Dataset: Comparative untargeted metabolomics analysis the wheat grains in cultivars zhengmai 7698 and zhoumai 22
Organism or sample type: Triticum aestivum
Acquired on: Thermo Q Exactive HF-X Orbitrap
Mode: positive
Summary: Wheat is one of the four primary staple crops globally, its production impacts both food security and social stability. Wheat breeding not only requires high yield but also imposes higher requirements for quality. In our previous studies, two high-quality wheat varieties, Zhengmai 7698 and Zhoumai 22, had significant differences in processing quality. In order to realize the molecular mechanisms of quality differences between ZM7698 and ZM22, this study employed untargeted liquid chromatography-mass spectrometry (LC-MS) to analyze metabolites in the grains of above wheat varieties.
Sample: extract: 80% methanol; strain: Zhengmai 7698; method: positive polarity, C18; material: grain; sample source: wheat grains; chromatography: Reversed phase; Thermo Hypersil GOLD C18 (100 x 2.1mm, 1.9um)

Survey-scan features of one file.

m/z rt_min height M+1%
292.9340 1.24 3.3e7 -
208.9727 1.25 2.7e8 5
189.1599 1.25 1.1e8 9
236.0798 1.25 5.3e7 -
213.0751 1.25 4.8e7 6
378.9821 1.25 4.8e7 10
381.0790 1.26 9.0e8 15
175.1191 1.26 5.0e8 7
112.8961 1.26 3.8e7 -
171.0167 1.27 1.3e8 5
222.0294 1.27 7.2e7 5
198.1240 1.27 6.5e7 11
154.1340 1.27 3.1e7 -
156.0769 1.27 2.9e7 5
455.0121 1.27 2.9e7 15
133.0608 1.28 4.4e8 5
475.1771 1.28 3.7e7 18
116.0345 1.28 3.0e7 4
184.0734 1.30 3.8e8 6
134.0449 1.30 8.2e7 5
147.0764 1.30 6.0e7 6
309.0582 1.30 4.2e7 10
104.1073 1.31 5.5e8 8
148.0603 1.31 4.2e8 6
296.0659 1.31 2.4e8 9
258.1100 1.32 1.1e9 9
130.0500 1.32 1.5e8 6
222.0199 1.32 1.2e8 5
156.0421 1.32 6.4e7 -
221.0424 1.32 4.8e7 7
120.0658 1.32 4.1e7 -
205.0685 1.32 2.7e7 -
184.0640 1.33 2.4e8 5
221.1861 1.33 1.2e8 11
118.0647 1.33 3.7e7 -
235.1650 1.35 1.1e9 11
156.0421 1.35 2.4e8 6
273.1212 1.35 8.4e7 12
140.0683 1.35 5.1e7 -
352.2443 1.35 4.2e7 14
118.0862 1.35 1.8e10 5
119.0836 1.35 7.8e7 6
455.1161 1.35 7.8e7 19
257.1473 1.35 5.9e7 9
132.1020 1.35 4.9e7 -
159.0513 1.36 4.1e7 -
652.2292 1.36 8.6e7 29
138.0550 1.36 7.1e7 -
127.0390 1.37 9.9e7 -
490.1766 1.37 3.7e7 19
637.2296 1.37 3.5e7 -
145.0495 1.38 8.5e7 7
109.0286 1.38 3.1e7 -
265.1118 1.38 2.8e7 14
189.1235 1.39 3.3e7 9
129.0660 1.39 3.0e7 -
191.1027 1.39 2.8e7 15
543.1318 1.39 4.7e8 20
119.0898 1.39 3.9e8 -
381.0790 1.39 3.8e8 13
138.0548 1.39 2.6e8 7
146.0923 1.39 1.7e8 -
363.0686 1.39 9.6e7 13
705.1847 1.39 7.8e7 25
525.1216 1.39 3.6e7 21
325.1128 1.40 1.1e8 13
289.0918 1.40 2.8e7 15
649.2187 1.40 2.8e7 23
127.0390 1.41 2.0e8 8
348.0702 1.41 1.2e8 11
116.0708 1.41 1.2e8 6
145.0495 1.41 8.2e7 -
118.0912 1.41 6.6e7 -
176.0918 1.41 5.9e7 8
162.1125 1.41 5.2e7 8
109.0287 1.41 4.4e7 7
487.1655 1.41 3.0e7 -
205.1184 1.41 3.0e7 -
465.2077 1.42 7.4e7 21
263.1714 1.42 7.2e7 10
136.0618 1.42 6.8e7 6
144.1019 1.42 5.8e7 7
665.1686 1.42 4.1e7 28
260.1969 1.42 3.0e7 14
308.0906 1.43 6.7e8 12
268.1040 1.43 7.8e7 11
267.0863 1.43 3.3e7 13
229.1545 1.44 5.0e8 13
241.1546 1.44 2.1e8 13
152.0567 1.44 4.8e7 5
644.2394 1.44 3.3e7 29
118.0804 1.44 2.9e7 -
113.0348 1.45 3.2e7 -
160.1332 1.47 2.8e8 9
460.2023 1.48 6.6e7 18
622.2551 1.48 6.2e7 28
522.2029 1.52 4.4e7 20
689.2108 1.52 4.3e7 30
360.1499 1.52 4.0e7 14
527.1580 1.53 3.0e8 20
365.1051 1.53 2.2e8 14
524.1499 1.53 3.3e7 46
396.0349 1.53 2.9e7 24
443.1233 1.54 3.7e7 37
275.9928 1.54 3.0e7 -
123.0442 1.55 3.1e7 8
182.0813 1.56 7.0e7 10
136.0757 1.56 3.7e7 9
272.0653 1.58 3.4e7 19
146.0924 1.70 5.5e7 -
348.0703 1.73 3.7e7 -
689.2110 1.82 5.6e7 28
465.2079 1.85 4.0e7 22
124.0395 1.86 5.2e7 7
146.0924 1.87 2.5e8 0
308.0908 1.97 4.0e8 12
215.0163 2.19 4.6e7 7
160.1332 2.23 1.9e8 9
182.0814 2.84 4.5e7 10
132.1020 2.84 4.5e7 -
136.0618 3.20 2.8e7 -
132.1020 3.38 1.3e8 7
268.1039 3.45 9.8e7 11
136.0618 3.45 4.8e7 -
136.0618 4.00 2.8e7 -
149.9611 4.08 2.9e7 3
163.9767 4.58 6.0e7 4
152.0567 4.62 3.9e7 5
132.9583 4.62 2.7e7 2
132.9583 4.65 2.7e7 -
174.1490 4.71 3.3e7 9
649.1942 4.77 5.4e8 29
644.2394 4.77 2.0e8 28
333.0835 4.77 7.2e7 28
267.0862 4.77 6.6e7 15
207.0653 4.77 4.9e7 12
681.1311 4.77 4.6e7 28
680.1240 4.77 3.7e7 -
665.1684 4.77 3.4e7 27
679.2054 4.81 8.6e7 30
487.1422 4.81 7.2e7 22
674.2502 4.81 3.0e7 28
130.1591 4.86 4.5e7 10
374.1081 4.87 6.9e7 15
265.0796 4.91 5.8e7 11
127.0503 4.91 4.8e7 5
164.9846 4.92 4.2e7 -
116.9862 4.98 3.1e7 -
120.0809 5.01 6.3e8 0
166.0863 5.01 6.0e8 11
121.0843 5.01 6.1e7 4
345.1306 5.03 4.1e7 15
474.1733 5.03 3.5e7 21
404.1528 5.05 3.0e7 16
220.1181 5.07 1.1e8 10
631.1847 5.07 3.7e7 29
242.0999 5.08 1.3e8 10
525.3073 5.09 1.4e8 32
405.2109 5.13 4.7e7 20
539.3225 5.14 3.8e8 34
293.1608 5.14 1.1e8 15
531.1688 5.16 6.5e7 23
185.0811 5.16 2.8e7 9
323.1715 5.17 2.7e7 16
528.1330 5.18 3.7e7 22
277.1660 5.22 5.9e7 15
130.0652 5.22 3.4e7 -
170.0601 5.23 8.3e7 19
337.1869 5.24 9.5e7 17
441.1003 5.24 4.8e7 18
151.0391 5.24 3.5e7 10
188.0706 5.25 3.2e9 13
205.0972 5.25 1.5e9 13
146.0600 5.25 3.9e8 10
118.0653 5.25 3.1e8 9
144.0807 5.25 3.1e8 12
159.0917 5.25 1.6e8 12
132.0808 5.25 1.1e8 11
227.0792 5.25 1.0e8 10
307.1764 5.25 8.4e7 18
117.0575 5.25 7.2e7 7
143.0730 5.25 7.1e7 5
115.0545 5.25 5.5e7 9
142.0652 5.25 4.2e7 9
160.0757 5.25 3.7e7 9
351.2026 5.26 2.8e7 23
515.1737 5.28 4.0e7 22
347.1313 5.29 5.0e7 13
335.1715 5.30 3.5e7 17
130.1591 5.30 2.8e7 9
305.1610 5.31 6.1e7 15
565.1555 5.33 1.7e8 30
587.1376 5.33 1.1e8 29
301.1194 5.34 2.7e7 14
455.1164 5.38 4.2e7 21
347.1316 5.42 9.7e7 16
373.1109 5.42 4.5e7 16
409.1836 5.43 1.2e8 20
317.1210 5.46 1.4e8 13
390.1163 5.47 5.7e7 18
138.0551 5.49 7.6e7 8
375.1266 5.50 1.0e8 16
395.0955 5.50 4.7e7 17
409.1111 5.52 5.5e7 19
153.0548 5.54 7.8e7 9
177.0550 5.58 4.2e7 10
277.1051 5.59 4.7e7 13
207.0656 5.60 5.5e7 12
415.2671 5.61 1.4e8 21
247.1309 5.62 3.7e7 14
307.1156 5.63 4.4e7 16
208.1312 5.66 4.2e7 10
423.1630 5.66 2.7e7 20
413.2512 5.69 6.0e7 22
331.1367 5.69 4.6e7 14
183.0631 5.70 1.1e8 8
219.0995 5.71 5.8e7 12
169.1201 5.71 3.9e7 9
559.3096 5.71 3.0e7 29
197.1176 5.72 4.1e7 12
263.1257 5.73 3.0e7 14
261.1099 5.82 5.3e7 15
211.0942 5.85 7.5e7 10
197.0786 5.88 8.4e7 9
173.0856 5.88 8.3e7 6
199.1306 5.88 3.8e7 10
227.1254 5.88 2.7e7 11
167.1042 5.89 6.6e7 8
217.0472 5.93 7.5e7 11
163.0389 5.93 4.1e7 10
185.1149 5.94 1.2e8 9
399.2714 5.95 2.5e8 23
411.2355 5.95 3.0e7 24
397.2560 5.97 1.2e8 22
545.3298 5.97 4.8e7 29
543.3140 5.99 6.0e7 30
615.3351 6.04 2.9e7 30
236.1623 6.05 3.9e7 13
529.3349 6.10 3.4e7 28
363.1777 6.11 3.3e7 18
149.0122 6.12 7.4e7 -
395.2404 6.12 6.8e7 23
379.2454 6.12 4.1e7 23
268.1884 6.13 2.8e7 14
203.1044 6.17 3.9e7 11
401.2875 6.20 2.8e7 22
227.1253 6.22 1.4e8 11
149.0121 6.22 7.8e7 -
351.2141 6.22 4.9e7 20
241.1410 6.22 4.1e7 13
383.2765 6.27 2.8e8 23
381.2607 6.29 3.1e8 22
527.3191 6.29 3.9e7 31
355.2455 6.29 3.6e7 22
525.3032 6.31 4.8e7 28
245.0784 6.32 8.3e7 14
245.1148 6.34 5.5e7 14
282.2039 6.34 4.6e7 16
353.2296 6.35 5.8e7 18
241.1773 6.36 3.1e7 16
379.2951 6.38 4.1e7 25
398.2407 6.39 1.3e9 23
376.2589 6.39 4.6e8 22
773.4926 6.39 5.8e7 48
393.2856 6.39 4.3e7 23
409.1614 6.40 3.1e9 26
135.0803 6.40 1.4e8 -
471.1322 6.40 5.2e7 24
784.4132 6.40 3.3e7 54
105.0701 6.40 3.0e7 11
121.0649 6.40 2.9e7 9
387.1796 6.41 5.2e8 25
795.3341 6.41 1.7e8 48
404.2064 6.41 8.1e7 22
425.1355 6.43 2.0e8 24
409.1866 6.43 2.8e7 -
158.1539 6.47 3.0e7 11
264.1932 6.49 8.1e7 15
263.0561 6.51 6.3e7 -
379.2952 6.55 5.5e7 25
401.2773 6.55 4.2e7 23
149.0121 6.59 1.0e8 -
333.1669 6.61 6.1e7 18
318.2998 6.62 3.4e8 20
362.3261 6.62 8.8e7 22
340.2820 6.62 6.1e7 20
183.0805 6.62 2.9e7 16
274.2737 6.63 1.2e9 19
259.0939 6.63 1.6e8 15
296.2558 6.63 1.1e8 18
333.2033 6.63 8.3e7 20
163.0389 6.63 4.1e7 11
149.0120 6.64 1.0e8 -
335.2192 6.67 3.7e7 19
149.0121 6.68 1.1e8 -
331.1878 6.69 5.7e7 20
230.2479 6.70 6.7e7 17
149.0960 6.70 5.5e7 -
437.1927 6.72 2.7e9 28
415.2109 6.72 5.3e8 26
851.3969 6.72 1.6e8 55
119.0856 6.72 1.0e8 11
149.0961 6.72 9.0e7 10
432.2379 6.72 6.4e7 28
288.2894 6.73 3.1e8 19
499.1635 6.73 4.4e7 29
453.1669 6.74 2.2e8 27
287.1616 6.77 3.0e7 17
195.1017 6.85 4.5e7 14
167.0703 6.85 3.0e7 10
239.1616 6.88 1.4e8 13
288.2894 6.89 3.0e8 19
310.2715 6.89 2.8e7 18
411.2714 6.90 5.4e7 25
337.2344 6.91 1.9e8 21
304.2844 6.94 4.5e7 19
251.1251 6.95 7.3e8 14
229.1435 6.95 3.1e7 14
172.1695 6.96 1.3e8 12
194.1516 6.96 4.5e7 12
381.2609 7.02 4.2e7 24
149.0120 7.03 1.2e8 -
433.3439 7.03 3.0e7 32
292.2245 7.05 3.7e7 18
337.0745 7.07 1.1e8 23
515.2625 7.11 1.2e8 31
335.2191 7.16 4.3e7 19
316.3209 7.16 3.3e7 21
149.0121 7.19 1.3e8 -
337.2347 7.19 7.8e7 20
294.2407 7.22 2.7e7 17
235.1692 7.24 5.8e7 16
316.2245 7.25 6.5e7 19
316.3207 7.28 1.3e8 22
249.1848 7.30 3.1e7 17
316.2844 7.32 7.0e7 19
338.2663 7.32 5.7e7 20
267.1564 7.33 1.4e8 14
334.2350 7.33 6.2e7 20
267.1929 7.33 2.9e7 14
186.1853 7.34 4.3e7 12
149.0120 7.43 1.3e8 -
116.9861 7.44 7.6e7 3
301.1406 7.45 5.5e8 18
267.1929 7.46 2.9e7 14
316.3207 7.47 1.0e8 22
300.2896 7.47 4.7e7 18
322.2715 7.48 4.3e7 19
393.2608 7.49 4.3e7 23
391.2451 7.51 2.8e7 22
320.2555 7.52 2.9e8 20
280.2634 7.52 3.4e7 20
317.2085 7.54 6.3e7 22
149.0232 7.54 4.3e7 10
163.0389 7.54 4.0e7 10
281.1722 7.55 3.0e7 16
149.0120 7.56 1.3e8 -
318.2997 7.62 3.9e8 20
340.2817 7.62 2.5e8 19
293.2085 7.63 3.9e7 18
296.2583 7.67 4.8e7 19
336.2506 7.68 8.2e7 20
149.0120 7.69 1.3e8 -
411.0934 7.70 1.0e8 33
318.2400 7.72 7.4e8 21
278.2478 7.72 4.6e7 -
200.2008 7.76 2.8e8 13
222.1827 7.76 1.5e8 14
317.2084 7.78 1.1e8 22
149.0120 7.80 1.3e8 -
330.3364 7.80 5.1e7 22
319.2241 7.86 1.7e8 20
279.2317 7.86 5.3e7 19
341.2062 7.87 3.3e7 21
324.2871 7.89 1.5e8 19
302.3051 7.89 1.2e8 20
284.2946 7.89 4.3e7 18
295.2246 7.91 3.5e7 17
286.3103 7.91 3.4e7 20
425.2139 7.94 2.7e8 23
311.1261 7.94 6.1e7 13
738.5482 7.94 3.7e7 42
780.5507 7.94 2.8e7 43
309.2033 7.97 8.2e7 17
242.2841 7.98 5.4e7 17
293.2085 7.99 4.6e7 17
149.0120 8.02 1.2e8 -
297.2035 8.02 5.8e7 16
597.4121 8.11 1.4e8 38
405.2609 8.11 2.7e7 24
149.0120 8.12 1.3e8 -
248.1984 8.12 5.7e7 15
226.2165 8.12 3.0e7 15
295.2242 8.15 8.1e7 19
699.3558 8.19 5.0e7 35
320.2556 8.20 2.8e8 20
395.2766 8.20 4.6e7 24
149.0120 8.27 1.2e8 -
298.2140 8.27 4.7e7 20
346.2715 8.28 2.7e7 21
